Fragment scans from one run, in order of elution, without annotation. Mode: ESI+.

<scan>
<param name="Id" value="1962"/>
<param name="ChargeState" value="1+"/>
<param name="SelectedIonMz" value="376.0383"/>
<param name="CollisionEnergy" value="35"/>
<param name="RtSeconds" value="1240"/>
<MZ>307.9469</MZ>
<h>100</h>
</scan>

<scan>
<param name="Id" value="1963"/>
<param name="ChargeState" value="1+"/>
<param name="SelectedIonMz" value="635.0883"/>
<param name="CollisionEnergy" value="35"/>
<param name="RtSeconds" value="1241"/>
<MZ>221.1767 231.0833 259.0814 277.0847 297.1176 303.1306 307.1014 315.0426 321.0064 395.2514 397.3655 415.3217 465.0772 473.1007 474.3140 598.9023 603.3818 616.9513</MZ>
<h>7 2 10 100 4 17 4 12 17 2 6 5 2 5 5 5 2 37</h>
</scan>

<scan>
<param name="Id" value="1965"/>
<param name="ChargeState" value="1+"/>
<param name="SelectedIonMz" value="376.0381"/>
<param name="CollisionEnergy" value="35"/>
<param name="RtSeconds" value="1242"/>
<MZ>307.9805</MZ>
<h>100</h>
</scan>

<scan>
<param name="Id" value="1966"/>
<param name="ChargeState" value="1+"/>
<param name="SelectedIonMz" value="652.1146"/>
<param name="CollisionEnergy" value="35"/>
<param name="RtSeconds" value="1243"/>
<MZ>195.2262 206.0127 277.2579 381.3014 383.0062 390.3804 413.4327 431.3719 439.3649 440.1708 460.3640 475.2766 489.4349 490.3793 505.1390 506.4780 561.3563 606.3788 607.9077 613.1290 616.2459 620.3216 623.2509 625.3605 633.6021 634.3495 635.1763 644.3071</MZ>
<h>14 10 31 16 9 11 22 10 14 40 9 10 9 32 10 13 30 10 12 9 13 57 32 43 100 66 44 9</h>
</scan>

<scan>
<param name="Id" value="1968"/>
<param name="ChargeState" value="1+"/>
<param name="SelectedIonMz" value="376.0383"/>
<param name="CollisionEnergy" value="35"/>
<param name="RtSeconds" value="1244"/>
<MZ>307.9435</MZ>
<h>100</h>
</scan>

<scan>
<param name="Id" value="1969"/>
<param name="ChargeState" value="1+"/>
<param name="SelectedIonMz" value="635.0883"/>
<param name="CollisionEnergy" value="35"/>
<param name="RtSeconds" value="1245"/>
<MZ>221.0844 231.1838 259.1001 277.0688 297.0814 303.0620 315.1271 321.0825 397.2355 415.2620 474.2752 598.9016 603.3046 616.9916</MZ>
<h>8 2 11 100 5 19 10 15 8 6 4 4 4 30</h>
</scan>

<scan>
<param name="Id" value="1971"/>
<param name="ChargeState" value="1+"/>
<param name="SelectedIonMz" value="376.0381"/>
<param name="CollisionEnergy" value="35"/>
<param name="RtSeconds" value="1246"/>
<MZ>307.9614</MZ>
<h>100</h>
</scan>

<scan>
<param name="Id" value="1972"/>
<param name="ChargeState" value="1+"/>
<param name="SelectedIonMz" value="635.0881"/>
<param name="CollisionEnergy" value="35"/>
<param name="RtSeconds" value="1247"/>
<MZ>221.1646 231.0758 259.0013 277.0905 297.0783 303.1552 315.1121 321.0143 395.2327 397.3403 415.3508 465.0590 474.2669 598.9076 603.3195 616.9933</MZ>
<h>7 4 14 100 5 20 12 18 2 8 6 3 5 7 3 37</h>
</scan>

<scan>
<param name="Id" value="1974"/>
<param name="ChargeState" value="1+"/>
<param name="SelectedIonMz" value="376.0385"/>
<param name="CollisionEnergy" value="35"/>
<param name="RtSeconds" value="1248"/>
<MZ>307.9573</MZ>
<h>100</h>
</scan>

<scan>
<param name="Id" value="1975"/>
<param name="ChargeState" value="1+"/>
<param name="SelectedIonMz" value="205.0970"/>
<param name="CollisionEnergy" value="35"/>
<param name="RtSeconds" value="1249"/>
<MZ>188.1065</MZ>
<h>100</h>
</scan>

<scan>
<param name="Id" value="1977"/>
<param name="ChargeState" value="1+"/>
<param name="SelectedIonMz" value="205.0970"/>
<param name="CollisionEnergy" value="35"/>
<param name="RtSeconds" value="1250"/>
<MZ>188.0878</MZ>
<h>100</h>
</scan>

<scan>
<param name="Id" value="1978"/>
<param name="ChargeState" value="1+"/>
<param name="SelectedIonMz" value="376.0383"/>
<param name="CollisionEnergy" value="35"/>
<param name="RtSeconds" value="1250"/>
<MZ>307.9653</MZ>
<h>100</h>
</scan>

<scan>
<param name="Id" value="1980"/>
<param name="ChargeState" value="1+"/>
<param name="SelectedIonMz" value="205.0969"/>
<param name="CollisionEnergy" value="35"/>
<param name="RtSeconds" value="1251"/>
<MZ>188.0738</MZ>
<h>100</h>
</scan>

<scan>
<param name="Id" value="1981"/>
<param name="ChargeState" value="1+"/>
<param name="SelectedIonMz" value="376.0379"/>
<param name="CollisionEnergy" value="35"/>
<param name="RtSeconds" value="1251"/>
<MZ>307.9790</MZ>
<h>100</h>
</scan>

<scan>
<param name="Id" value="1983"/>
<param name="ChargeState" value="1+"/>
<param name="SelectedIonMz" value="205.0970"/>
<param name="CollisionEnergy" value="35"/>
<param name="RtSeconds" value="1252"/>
<MZ>188.1127</MZ>
<h>100</h>
</scan>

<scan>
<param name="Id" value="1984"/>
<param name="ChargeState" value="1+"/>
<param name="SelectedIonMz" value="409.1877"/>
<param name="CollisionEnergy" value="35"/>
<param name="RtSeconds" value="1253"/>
<MZ>146.1363 188.1073 205.0623</MZ>
<h>4 38 100</h>
</scan>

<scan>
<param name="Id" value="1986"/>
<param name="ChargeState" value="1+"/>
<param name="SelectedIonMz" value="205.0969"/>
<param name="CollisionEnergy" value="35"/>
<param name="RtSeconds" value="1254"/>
<MZ>188.0872</MZ>
<h>100</h>
</scan>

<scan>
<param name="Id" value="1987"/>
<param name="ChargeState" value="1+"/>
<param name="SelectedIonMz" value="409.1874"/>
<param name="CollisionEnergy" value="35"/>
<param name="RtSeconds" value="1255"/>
<MZ>146.0780 188.1581 205.0632</MZ>
<h>4 38 100</h>
</scan>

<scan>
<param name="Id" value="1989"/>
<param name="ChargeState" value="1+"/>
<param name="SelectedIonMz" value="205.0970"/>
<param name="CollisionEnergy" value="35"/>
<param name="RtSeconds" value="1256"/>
<MZ>188.0906</MZ>
<h>100</h>
</scan>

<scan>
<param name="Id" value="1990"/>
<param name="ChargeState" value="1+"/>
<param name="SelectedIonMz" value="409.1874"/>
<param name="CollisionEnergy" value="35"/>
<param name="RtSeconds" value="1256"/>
<MZ>146.1794 188.0733 205.0845</MZ>
<h>4 35 100</h>
</scan>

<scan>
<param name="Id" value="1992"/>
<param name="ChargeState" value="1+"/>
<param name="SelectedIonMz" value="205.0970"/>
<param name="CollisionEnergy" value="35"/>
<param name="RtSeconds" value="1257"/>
<MZ>188.0607</MZ>
<h>100</h>
</scan>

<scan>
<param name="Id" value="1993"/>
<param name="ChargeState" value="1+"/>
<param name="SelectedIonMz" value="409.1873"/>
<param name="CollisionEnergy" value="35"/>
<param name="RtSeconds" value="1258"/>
<MZ>188.0605 205.0884 247.1693 391.1974</MZ>
<h>41 100 3 4</h>
</scan>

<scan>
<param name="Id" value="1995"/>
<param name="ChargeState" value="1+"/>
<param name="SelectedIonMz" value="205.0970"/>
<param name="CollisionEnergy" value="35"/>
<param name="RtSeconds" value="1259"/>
<MZ>188.0877</MZ>
<h>100</h>
</scan>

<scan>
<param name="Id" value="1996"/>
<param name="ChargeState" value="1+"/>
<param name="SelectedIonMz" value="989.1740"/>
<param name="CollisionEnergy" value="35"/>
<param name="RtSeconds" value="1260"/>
<MZ>277.0064 303.0640 368.2175 419.1532 465.0990 489.1393 506.4841 596.7532 597.4263 651.1282 669.0393 798.0010 804.8397 806.0118 812.1759 813.2211 814.0454 815.3762 827.2513 836.9369 849.5491 903.4044 921.1766 925.3900 942.9576 945.2222 953.0284 970.9865</MZ>
<h>9 11 5 3 4 9 11 4 3 12 16 10 11 7 10 52 11 7 5 4 4 8 3 7 17 3 12 100</h>
</scan>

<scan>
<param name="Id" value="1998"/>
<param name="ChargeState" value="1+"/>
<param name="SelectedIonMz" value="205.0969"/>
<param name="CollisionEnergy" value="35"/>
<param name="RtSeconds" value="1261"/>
<MZ>188.1047</MZ>
<h>100</h>
</scan>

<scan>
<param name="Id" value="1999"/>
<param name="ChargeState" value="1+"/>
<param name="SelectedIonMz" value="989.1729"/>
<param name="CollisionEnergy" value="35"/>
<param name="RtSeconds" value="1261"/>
<MZ>277.1627 303.0802 460.9756 465.0738 489.1811 507.0260 623.0681 633.1909 651.0326 669.0447 766.8165 783.8363 798.3381 804.5538 805.2140 806.3209 807.3877 812.9050 813.8127 814.9314 906.9445 912.5195 913.3657 927.3787 942.9785 953.1678 960.9790 971.0051</MZ>
<h>18 13 4 6 5 7 13 5 15 19 6 5 5 8 5 4 6 73 52 7 5 5 15 5 14 5 7 100</h>
</scan>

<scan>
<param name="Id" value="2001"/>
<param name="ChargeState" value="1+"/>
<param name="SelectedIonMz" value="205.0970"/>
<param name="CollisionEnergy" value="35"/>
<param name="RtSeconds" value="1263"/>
<MZ>188.0562</MZ>
<h>100</h>
</scan>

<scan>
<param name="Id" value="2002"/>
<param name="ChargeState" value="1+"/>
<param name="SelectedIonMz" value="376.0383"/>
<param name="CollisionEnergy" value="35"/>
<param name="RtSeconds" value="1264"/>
<MZ>307.9617</MZ>
<h>100</h>
</scan>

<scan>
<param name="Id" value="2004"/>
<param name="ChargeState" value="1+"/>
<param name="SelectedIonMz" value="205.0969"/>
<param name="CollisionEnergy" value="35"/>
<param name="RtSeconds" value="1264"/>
<MZ>188.0780</MZ>
<h>100</h>
</scan>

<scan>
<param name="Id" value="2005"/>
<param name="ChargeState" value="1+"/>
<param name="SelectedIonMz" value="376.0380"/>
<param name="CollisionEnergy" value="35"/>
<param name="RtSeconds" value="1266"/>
<MZ>307.9702</MZ>
<h>100</h>
</scan>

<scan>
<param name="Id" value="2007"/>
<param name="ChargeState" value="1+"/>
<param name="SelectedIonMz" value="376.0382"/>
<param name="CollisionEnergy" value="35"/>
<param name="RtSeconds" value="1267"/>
<MZ>307.9426</MZ>
<h>100</h>
</scan>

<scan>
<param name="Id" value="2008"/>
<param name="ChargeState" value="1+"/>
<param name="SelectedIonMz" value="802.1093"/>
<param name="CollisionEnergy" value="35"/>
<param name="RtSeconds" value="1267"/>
<MZ>259.0347 277.0679 303.0459 321.0689 447.0720 465.0461 482.3986 483.0621 766.7882 784.1458 785.0405</MZ>
<h>10 100 61 19 6 42 5 14 59 11 24</h>
</scan>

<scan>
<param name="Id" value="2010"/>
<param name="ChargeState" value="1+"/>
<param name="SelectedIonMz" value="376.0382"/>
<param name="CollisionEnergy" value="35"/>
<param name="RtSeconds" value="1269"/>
<MZ>307.9898</MZ>
<h>100</h>
</scan>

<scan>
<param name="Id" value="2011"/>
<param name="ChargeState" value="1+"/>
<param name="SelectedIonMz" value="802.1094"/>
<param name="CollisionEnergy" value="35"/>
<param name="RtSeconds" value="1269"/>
<MZ>259.1097 277.1797 303.0681 320.9664 428.9588 447.1132 464.9595 482.3321 483.0316 766.8676 784.2236 785.0648</MZ>
<h>11 100 63 23 2 5 40 4 15 61 14 20</h>
</scan>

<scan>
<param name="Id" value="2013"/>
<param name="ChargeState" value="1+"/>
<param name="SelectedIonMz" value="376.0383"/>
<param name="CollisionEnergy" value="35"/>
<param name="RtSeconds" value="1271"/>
<MZ>307.9328</MZ>
<h>100</h>
</scan>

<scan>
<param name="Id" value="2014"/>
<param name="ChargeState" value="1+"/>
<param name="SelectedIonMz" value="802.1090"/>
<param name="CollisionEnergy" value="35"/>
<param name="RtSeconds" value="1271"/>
<MZ>231.1158 259.0556 277.0901 303.0649 320.9763 428.9011 447.0125 464.9470 482.4427 483.0589 766.7888 784.1958 784.9381</MZ>
<h>2 11 100 66 22 2 6 41 5 15 58 12 26</h>
</scan>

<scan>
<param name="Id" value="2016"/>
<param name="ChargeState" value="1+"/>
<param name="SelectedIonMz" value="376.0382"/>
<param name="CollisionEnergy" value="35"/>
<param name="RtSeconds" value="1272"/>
<MZ>307.9637</MZ>
<h>100</h>
</scan>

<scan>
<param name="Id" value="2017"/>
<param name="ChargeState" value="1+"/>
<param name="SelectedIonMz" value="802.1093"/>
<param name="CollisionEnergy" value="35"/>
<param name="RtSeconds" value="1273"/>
<MZ>231.1310 259.0713 277.0946 303.0807 320.8897 428.9245 447.0399 464.4179 465.0297 482.2413 482.9839 766.7682 784.1404 784.9550</MZ>
<h>2 11 100 59 23 2 7 2 39 3 15 55 12 26</h>
</scan>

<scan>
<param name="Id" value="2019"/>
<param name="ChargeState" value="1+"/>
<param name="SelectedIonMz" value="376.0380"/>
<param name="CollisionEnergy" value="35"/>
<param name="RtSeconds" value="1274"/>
<MZ>307.9741</MZ>
<h>100</h>
</scan>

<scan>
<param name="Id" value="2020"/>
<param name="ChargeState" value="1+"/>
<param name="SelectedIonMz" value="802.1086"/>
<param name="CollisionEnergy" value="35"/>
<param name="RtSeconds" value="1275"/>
<MZ>231.0617 259.1621 277.0468 303.0429 320.9112 429.0156 446.9533 465.0598 482.1690 483.1126 766.7875 784.1058 784.9515</MZ>
<h>2 8 100 58 20 3 5 43 2 16 57 14 23</h>
</scan>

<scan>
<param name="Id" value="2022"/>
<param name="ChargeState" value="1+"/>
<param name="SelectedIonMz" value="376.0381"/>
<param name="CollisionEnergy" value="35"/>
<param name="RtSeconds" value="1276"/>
<MZ>307.9869</MZ>
<h>100</h>
</scan>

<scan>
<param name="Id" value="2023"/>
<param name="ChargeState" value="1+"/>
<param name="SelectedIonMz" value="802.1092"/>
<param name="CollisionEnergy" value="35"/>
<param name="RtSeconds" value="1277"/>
<MZ>231.0419 259.1182 277.1390 303.0408 320.9949 428.9733 447.0550 464.9779 482.3257 483.1267 766.7685 784.2003 785.0390</MZ>
<h>2 10 100 59 20 2 6 38 3 15 56 12 23</h>
</scan>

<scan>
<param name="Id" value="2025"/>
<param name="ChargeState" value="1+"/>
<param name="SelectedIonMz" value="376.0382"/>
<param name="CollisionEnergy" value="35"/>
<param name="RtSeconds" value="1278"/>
<MZ>307.9730</MZ>
<h>100</h>
</scan>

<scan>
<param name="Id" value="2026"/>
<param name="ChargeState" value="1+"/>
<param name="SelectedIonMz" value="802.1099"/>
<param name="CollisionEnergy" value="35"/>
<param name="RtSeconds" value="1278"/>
<MZ>231.0856 259.1234 277.0775 303.0473 320.2562 320.9966 428.9313 446.9647 464.9611 482.4316 483.0566 736.6089 766.8067 784.1143 785.0383</MZ>
<h>2 11 100 60 3 19 2 5 42 5 14 2 58 14 23</h>
</scan>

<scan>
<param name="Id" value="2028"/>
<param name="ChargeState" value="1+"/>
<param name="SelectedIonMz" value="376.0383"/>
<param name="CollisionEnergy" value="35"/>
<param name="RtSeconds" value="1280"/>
<MZ>307.9755</MZ>
<h>100</h>
</scan>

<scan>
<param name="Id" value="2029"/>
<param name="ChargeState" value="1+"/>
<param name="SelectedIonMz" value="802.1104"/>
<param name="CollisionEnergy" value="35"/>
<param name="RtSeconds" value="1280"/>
<MZ>259.1028 277.0472 303.0367 321.0082 446.9481 465.0344 482.3502 483.1608 766.8527 784.2207 785.0606</MZ>
<h>9 100 60 21 6 41 4 16 60 16 21</h>
</scan>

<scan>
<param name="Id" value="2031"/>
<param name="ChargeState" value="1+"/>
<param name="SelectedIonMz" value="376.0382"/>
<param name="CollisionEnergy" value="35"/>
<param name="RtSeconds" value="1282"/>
<MZ>307.9828</MZ>
<h>100</h>
</scan>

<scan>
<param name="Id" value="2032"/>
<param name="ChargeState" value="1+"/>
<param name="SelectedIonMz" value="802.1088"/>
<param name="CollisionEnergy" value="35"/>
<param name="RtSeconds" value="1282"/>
<MZ>259.1355 277.0776 303.0504 320.9241 385.1489 446.9612 464.4466 465.0672 482.4050 483.0694 736.4068 737.0213 766.8022 784.0352 784.9140</MZ>
<h>12 100 66 24 2 6 5 40 5 15 2 2 64 14 26</h>
</scan>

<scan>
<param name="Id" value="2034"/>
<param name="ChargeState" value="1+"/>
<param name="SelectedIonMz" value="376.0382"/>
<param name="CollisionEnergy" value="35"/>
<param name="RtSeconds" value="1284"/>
<MZ>307.9878</MZ>
<h>100</h>
</scan>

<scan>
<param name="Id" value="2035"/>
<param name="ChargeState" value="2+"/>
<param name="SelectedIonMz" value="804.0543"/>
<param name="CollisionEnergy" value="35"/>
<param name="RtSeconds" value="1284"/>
<MZ>277.0477 427.1004 453.0911 459.1518 468.1683 471.0533 472.0627 481.0449 484.1058 493.1782 540.0290 553.1805 562.1011 569.0443 578.1572 625.1691 634.1960 638.1961 643.0820 647.1814 652.9967 670.9438 710.1920 719.1948 728.1928 841.0065 1292.8949 1454.9092</MZ>
<h>4 9 20 3 4 4 5 6 4 6 3 6 6 3 5 7 6 7 7 3 3 4 7 35 100 6 6 4</h>
</scan>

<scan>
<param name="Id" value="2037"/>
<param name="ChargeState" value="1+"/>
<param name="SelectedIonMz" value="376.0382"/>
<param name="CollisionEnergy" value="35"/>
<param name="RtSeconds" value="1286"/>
<MZ>307.9827</MZ>
<h>100</h>
</scan>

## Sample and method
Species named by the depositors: Eucalyptus camaldulensis
Mass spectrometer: LTQ-FT (Thermo Fisher Scientific)
Sample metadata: organism: Eucalyptus camaldulensis; isolate: KDRI2022_SE32_EC0001; tissue: leaf
Dataset: Eucalyptus camaldulensis leaf metabolite analysis
